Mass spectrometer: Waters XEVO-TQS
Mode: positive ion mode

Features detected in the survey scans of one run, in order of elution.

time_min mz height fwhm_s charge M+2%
9.09 160.898 1.5e7 6 - -
9.11 179.340 1.6e7 95 - -
9.11 120.681 1.4e7 19 - -
9.11 91.030 1.4e7 53 - -
9.11 295.305 1.4e7 25 - -
9.11 162.691 1.3e7 16 - -
9.11 105.120 1.2e7 24 - -
9.12 292.615 1.7e7 65 - -
9.12 90.966 1.5e7 131 - -
9.12 249.266 1.5e7 80 - -
9.12 164.932 1.3e7 10 - -
9.12 106.721 1.3e7 14 - -
9.14 134.898 1.8e7 178 - -
9.14 137.139 1.3e7 15 - -
9.14 137.268 1.2e7 8 - -
9.16 109.090 1.8e7 166 - -
9.16 134.706 1.5e7 86 - -
9.16 135.346 1.4e7 60 - -
9.16 161.090 1.3e7 26 - -
9.16 105.055 1.2e7 11 - -
9.16 129.775 1.2e7 10 - -
9.16 59.201 1.2e7 17 - -
9.17 134.834 1.7e7 146 - -
9.17 178.828 1.6e7 60 - -
9.17 177.227 1.5e7 48 - -
9.17 248.946 1.5e7 39 - -
9.17 295.113 1.4e7 20 - -
9.17 176.779 1.3e7 47 - -
9.17 93.208 1.2e7 6 - -
9.19 97.307 1.6e7 178 - -
9.19 56.767 1.5e7 9 - -
9.19 93.080 1.3e7 22 - -
9.19 586.620 1.2e7 12 - -
9.19 66.694 1.2e7 15 - -
9.19 66.822 1.1e7 14 - -
9.21 81.296 1.9e7 150 - -
9.21 151.420 1.4e7 79 - -
9.21 778.870 1.4e7 20 - -
9.21 435.397 1.3e7 35 - -
9.22 106.144 1.4e7 11 - -
9.24 71.369 1.8e7 309 - -
9.24 96.730 1.5e7 101 - -
9.24 108.706 1.3e7 13 - -
9.24 66.758 1.2e7 12 - -
9.24 93.144 1.2e7 20 - -
9.24 124.844 1.2e7 10 - -
9.24 69.320 1.2e7 10 - -
9.26 176.843 1.4e7 24 - -
9.26 177.355 1.3e7 8 - -
9.26 90.838 1.2e7 7 - -
9.26 435.141 1.1e7 11 - -
9.26 351.138 1.1e7 6 - -
9.27 135.154 1.9e7 102 - -
9.27 109.026 1.7e7 153 - -
9.27 136.883 1.3e7 14 - -
9.27 66.950 1.3e7 22 - -
9.27 59.137 1.2e7 9 - -
9.27 239.853 1.2e7 8 - -
9.29 109.218 1.8e7 179 - -
9.29 83.217 1.8e7 186 - -
9.29 137.011 1.3e7 9 - -
9.29 84.690 1.3e7 8 - -
9.29 90.774 1.3e7 5 - -
9.29 195.157 1.3e7 18 - -
9.29 125.292 1.2e7 11 - -
9.29 153.277 1.2e7 11 - -
9.29 283.011 1.2e7 21 - -
9.29 93.016 1.2e7 11 - -
9.31 138.804 1.4e7 9 - -
9.31 125.228 1.4e7 14 - -
9.31 136.819 1.2e7 17 - -
9.32 176.971 1.5e7 59 - -
9.32 249.074 1.4e7 58 - -
9.32 138.676 1.3e7 21 - -
9.32 283.267 1.3e7 18 - -
9.32 165.188 1.1e7 8 - -
9.34 249.394 1.2e7 18 - -
9.34 292.615 1.2e7 7 - -
9.34 435.013 1.1e7 6 - -
9.34 248.818 1.1e7 11 - -
9.36 56.767 1.5e7 21 - -
9.36 137.204 1.4e7 34 - -
9.36 282.947 1.2e7 13 - -
9.36 215.200 1.2e7 8 - -
9.37 176.907 1.4e7 36 - -
9.37 106.016 1.4e7 15 - -
9.37 107.297 1.3e7 24 - -
9.37 134.642 1.3e7 25 - -
9.37 435.525 1.2e7 11 - -
9.39 282.563 1.8e7 177 - -
9.39 177.099 1.5e7 78 - -
9.39 283.139 1.2e7 15 - -
9.39 130.287 1.1e7 8 - -
9.41 281.794 1.7e7 134 - -
9.41 66.886 1.5e7 30 - -
9.41 120.681 1.4e7 20 - -
9.41 705.441 1.3e7 8 - -
9.41 279.553 1.2e7 31 - -
9.41 106.721 1.1e7 10 - -
9.41 105.184 1.1e7 9 - -
9.42 97.242 1.8e7 235 - -
9.42 177.355 1.3e7 11 - -
9.42 283.075 1.2e7 11 - -
9.44 146.553 1.4e7 35 - -
9.44 136.947 1.4e7 8 - -
9.46 66.758 1.2e7 26 - -
9.47 82.769 1.7e7 142 - -
9.47 82.705 1.6e7 141 - -
9.47 67.207 1.3e7 6 - -
9.47 110.883 1.2e7 31 - -
9.47 106.208 1.2e7 7 - -
9.47 67.143 1.2e7 8 - -
9.47 779.191 1.1e7 8 - -
9.49 82.897 1.8e7 316 - -
9.49 109.154 1.7e7 194 - -
9.49 84.818 1.7e7 49 - -
9.49 108.770 1.3e7 66 - -
9.49 91.094 1.3e7 5 - -
9.49 129.839 1.3e7 20 - -
9.49 85.331 1.3e7 5 - -
9.49 110.819 1.3e7 14 - -
9.49 91.223 1.2e7 14 - -
9.49 137.011 1.2e7 6 - -
9.49 153.213 1.1e7 6 - -
9.49 282.819 1.1e7 6 - -
9.49 93.208 1.1e7 15 - -
9.51 83.025 1.9e7 307 - -
9.51 85.267 1.4e7 32 - -
9.51 161.154 1.3e7 6 - -
9.51 83.345 1.3e7 10 - -
9.51 139.189 1.2e7 16 - -
9.51 125.292 1.2e7 13 - -
9.52 282.691 1.4e7 35 - -
9.52 177.163 1.4e7 36 - -
9.52 282.947 1.2e7 7 - -
9.52 97.371 1.0e7 6 - -
9.54 108.962 1.9e7 146 - -
9.54 125.036 1.4e7 46 - -
9.54 124.908 1.4e7 46 - -
9.56 139.253 1.3e7 26 - -
9.56 351.266 1.2e7 10 - -
9.56 163.267 1.1e7 9 - -
9.57 162.883 1.4e7 14 - -
9.57 161.026 1.3e7 14 - -
9.57 283.331 1.2e7 27 - -
9.57 176.843 1.2e7 9 - -
9.57 215.200 1.1e7 10 - -
9.59 122.795 1.6e7 136 - -
9.59 139.061 1.5e7 13 - -
9.59 399.287 1.3e7 9 - -
9.59 66.950 1.3e7 21 - -
9.59 122.667 1.3e7 14 - -
9.59 604.226 1.3e7 32 - -
9.59 109.346 1.2e7 51 - -
9.59 215.008 1.2e7 15 - -
9.59 147.386 1.2e7 4 - -
9.59 93.144 1.1e7 12 - -
9.59 137.268 1.0e7 6 - -
9.61 130.031 1.4e7 20 - -
9.61 122.731 1.4e7 107 - -
9.61 129.903 1.3e7 75 - -
9.61 124.844 1.3e7 44 - -
9.61 138.804 1.3e7 14 - -
9.61 66.694 1.2e7 12 - -
9.61 435.077 1.2e7 9 - -
9.61 105.952 1.2e7 16 - -
9.62 175.178 1.2e7 7 - -
9.64 631.818 1.4e7 26 - -
9.64 81.360 1.3e7 42 - -
9.64 283.139 1.2e7 14 - -
9.64 294.472 1.1e7 10 - -
9.66 125.036 1.3e7 20 - -
9.66 779.255 1.3e7 10 - -
9.66 106.208 1.2e7 6 - -
9.66 215.072 1.2e7 6 - -
9.66 295.049 1.1e7 7 - -
9.66 106.016 1.1e7 8 - -
9.67 90.902 1.3e7 15 - -
9.67 91.223 1.3e7 9 - -
9.69 604.097 1.3e7 11 - -
9.69 293.832 1.2e7 12 - -
9.71 179.276 1.7e7 132 - -
9.71 177.355 1.3e7 15 - -
9.71 136.947 1.2e7 32 - -
9.71 105.055 1.2e7 20 - -
9.71 83.345 1.2e7 10 - -
9.71 67.143 1.0e7 9 - -
9.72 83.089 1.8e7 224 - -
9.72 195.093 1.4e7 24 - -
9.72 106.144 1.2e7 11 - -
9.72 178.828 1.2e7 13 - -
9.72 195.221 1.1e7 11 - -
9.72 249.138 1.1e7 9 - -
9.72 92.888 1.1e7 8 - -
9.72 174.858 1.1e7 10 - -
9.74 84.754 1.5e7 121 - -
9.74 67.207 1.4e7 10 - -
9.74 91.094 1.3e7 5 - -
9.74 85.331 1.3e7 18 - -
9.74 604.162 1.2e7 18 - -
9.76 652.305 1.8e7 12 - -
9.76 652.241 1.8e7 10 - -
9.76 145.272 1.4e7 42 - -
9.76 651.857 1.4e7 9 - -
9.76 652.561 1.3e7 6 - -
9.76 108.642 1.3e7 8 - -
9.76 282.819 1.2e7 14 - -
9.76 604.482 1.2e7 14 - -
9.77 652.369 1.9e7 10 - -
9.77 652.049 1.9e7 8 - -
9.77 652.113 1.7e7 10 - -
9.77 651.985 1.7e7 8 - -
9.77 652.433 1.7e7 11 - -
9.77 651.921 1.6e7 6 - -
9.77 652.497 1.4e7 7 - -
9.77 68.551 1.4e7 9 - -
9.77 69.320 1.3e7 81 - -
9.77 67.078 1.3e7 11 - -
9.77 291.271 1.2e7 12 - -
9.77 779.062 1.2e7 15 - -
9.77 165.060 1.2e7 12 - -
9.77 705.633 1.1e7 5 - -
9.79 652.177 1.6e7 10 - -
9.79 259.255 1.5e7 12 - -
9.79 84.690 1.3e7 19 - -
9.79 96.666 1.3e7 27 - -
9.79 291.079 1.2e7 8 - -
9.79 137.268 1.2e7 9 - -
9.81 83.281 1.5e7 119 - -
9.81 136.435 1.3e7 20 - -
9.81 130.287 1.2e7 6 - -
9.81 124.972 1.2e7 12 - -
9.83 137.075 1.6e7 45 - -
9.83 146.553 1.4e7 83 - -
9.84 778.934 1.5e7 162 - -
9.84 107.297 1.4e7 33 - -
9.84 631.882 1.3e7 10 - -
9.84 161.090 1.2e7 14 - -
9.86 162.819 1.3e7 19 - -
9.86 162.947 1.3e7 49 - -
9.86 134.706 1.2e7 5 - -
9.86 110.819 1.2e7 12 - -
9.86 160.962 1.2e7 5 - -
9.86 283.203 1.2e7 10 - -
9.88 67.014 1.2e7 38 - -
9.88 631.946 1.1e7 9 - -
9.89 778.999 1.2e7 18 - -
9.89 515.107 1.2e7 7 - -
9.91 660.371 1.1e7 6 - -
9.91 111.267 1.1e7 28 - -
9.93 106.016 1.3e7 12 - -
9.93 256.053 1.3e7 22 - -
9.93 137.204 1.2e7 17 - -
9.93 249.266 1.2e7 11 - -
9.93 249.138 1.2e7 7 - -
9.93 137.011 1.1e7 13 - -
9.93 294.088 1.1e7 13 - -
9.93 215.264 1.1e7 8 - -
9.94 277.952 1.6e7 16 - -
9.94 249.010 1.3e7 12 - -
9.94 144.568 1.3e7 8 - -
9.94 249.202 1.3e7 9 - -
9.96 282.499 1.9e7 218 - -
9.96 178.892 1.4e7 72 - -
9.96 151.420 1.4e7 5 - -
9.96 434.949 1.3e7 11 - -
9.96 284.356 1.2e7 13 - -
9.98 104.991 1.5e7 27 - -
9.98 283.139 1.2e7 6 - -
9.99 604.354 1.3e7 36 - -
9.99 105.888 1.2e7 17 - -
9.99 82.641 1.2e7 7 - -
9.99 162.755 1.2e7 24 - -
10.01 532.778 1.8e7 52 - -
10.01 531.817 1.5e7 47 - -
10.01 135.154 1.5e7 55 - -
10.01 533.546 1.2e7 8 - -
10.01 161.154 1.2e7 9 - -
10.01 138.997 1.2e7 8 - -
10.01 283.331 1.1e7 8 - -
10.01 152.957 1.1e7 7 - -
10.03 139.125 1.4e7 71 - -
10.03 176.907 1.4e7 32 - -
10.04 85.267 1.6e7 123 - -
10.04 96.794 1.6e7 148 - -
10.04 84.818 1.6e7 80 - -
10.04 68.551 1.4e7 11 - -
10.04 177.355 1.1e7 17 - -
10.04 147.386 1.1e7 11 - -
10.06 533.034 1.4e7 34 - -
10.06 129.839 1.3e7 29 - -
10.06 282.691 1.2e7 12 - -
10.06 219.106 1.2e7 10 - -
10.08 532.842 1.7e7 41 - -
10.08 604.418 1.3e7 29 - -
10.08 111.139 1.2e7 13 - -
10.09 121.322 1.7e7 99 - -
10.09 149.499 1.4e7 12 - -
10.09 533.098 1.2e7 10 - -
10.11 515.171 1.4e7 31 - -
10.11 660.243 1.3e7 8 - -
10.11 150.011 1.3e7 13 - -
10.11 515.427 1.2e7 12 - -
10.11 139.253 1.1e7 10 - -
10.13 515.235 1.4e7 27 - -
10.13 533.226 1.3e7 12 - -
10.13 178.828 1.3e7 8 - -
10.13 111.203 1.3e7 20 - -
10.13 779.383 1.2e7 11 - -
10.13 205.531 1.2e7 8 - -
10.13 136.819 1.0e7 7 - -
10.14 91.159 1.3e7 15 - -
10.14 105.120 1.3e7 4 - -
10.14 162.883 1.2e7 11 - -
10.14 124.972 1.2e7 16 - -
10.16 533.418 1.3e7 25 - -
10.16 215.200 1.2e7 22 - -
10.16 105.184 1.2e7 16 - -
10.16 105.952 1.1e7 11 - -
10.16 533.290 1.1e7 18 - -
10.18 120.617 1.6e7 32 - -
10.18 133.425 1.5e7 12 - -
10.18 532.970 1.4e7 33 - -
10.18 104.863 1.4e7 6 - -
10.18 137.139 1.4e7 37 - -
10.18 515.043 1.3e7 21 - -
10.18 121.386 1.3e7 15 - -
10.18 125.228 1.2e7 28 - -
10.18 129.775 1.2e7 40 - -
10.18 124.780 1.2e7 13 - -
10.18 136.755 1.2e7 8 - -
10.18 110.883 1.2e7 11 - -
10.18 114.085 1.2e7 10 - -
10.18 149.819 1.2e7 11 - -
10.18 660.563 1.1e7 7 - -
10.18 124.908 1.1e7 6 - -
10.18 533.162 1.1e7 8 - -
10.18 105.055 1.1e7 13 - -
10.19 532.905 1.5e7 36 - -
10.19 515.363 1.5e7 19 - -
10.19 515.107 1.4e7 15 - -
10.19 161.090 1.2e7 17 - -
10.19 604.482 1.2e7 11 - -
10.19 151.420 1.2e7 11 - -
10.19 139.189 1.2e7 10 - -
10.21 120.681 1.6e7 35 - -
10.21 135.282 1.4e7 40 - -
10.21 125.164 1.4e7 28 - -
10.21 278.401 1.2e7 19 - -
10.21 125.036 1.2e7 23 - -
10.21 110.819 1.1e7 8 - -
10.23 179.212 1.3e7 31 - -
10.23 277.888 1.1e7 13 - -
10.24 82.641 1.3e7 15 - -
10.24 194.901 1.2e7 6 - -
10.26 106.785 1.3e7 22 - -
10.26 533.482 1.3e7 16 - -
10.26 106.080 1.3e7 34 - -
10.26 106.016 1.2e7 6 - -
10.26 278.465 1.2e7 18 - -
10.26 215.072 1.2e7 22 - -
10.28 91.094 1.6e7 48 - -
10.29 106.913 1.2e7 15 - -
10.31 91.223 1.4e7 32 - -
10.31 515.299 1.4e7 31 - -
10.31 161.154 1.2e7 10 - -
10.31 660.307 1.2e7 4 - -
10.31 434.949 1.2e7 17 - -
10.31 194.965 1.1e7 10 - -
10.33 162.947 1.2e7 8 - -
10.33 660.435 1.2e7 21 - -
10.33 56.639 1.2e7 7 - -
10.33 122.667 1.2e7 14 - -
10.34 129.711 1.3e7 29 - -
10.34 150.075 1.3e7 12 - -
10.34 125.100 1.2e7 22 - -
10.34 124.908 1.2e7 8 - -
10.34 150.139 1.2e7 12 - -
10.34 284.356 1.1e7 29 - -
10.34 150.267 1.0e7 4 - -
10.36 90.902 1.3e7 42 - -
10.36 195.285 1.3e7 19 - -
10.36 91.287 1.3e7 5 - -
10.36 150.203 1.2e7 13 - -
10.36 256.182 1.2e7 10 - -
10.36 515.427 1.1e7 11 - -
10.38 138.997 1.3e7 29 - -
10.38 137.204 1.3e7 13 - -
10.39 283.139 1.2e7 17 - -
10.39 89.365 1.2e7 6 - -
10.39 165.060 1.1e7 6 - -
10.39 106.144 1.1e7 14 - -
10.41 195.093 1.4e7 16 - -
10.41 85.331 1.2e7 22 - -
10.43 56.703 1.5e7 87 - -
10.43 138.869 1.2e7 14 - -
10.43 144.568 1.2e7 28 - -
10.43 284.099 1.2e7 7 - -
10.43 139.189 1.2e7 12 - -
10.43 151.420 1.1e7 15 - -
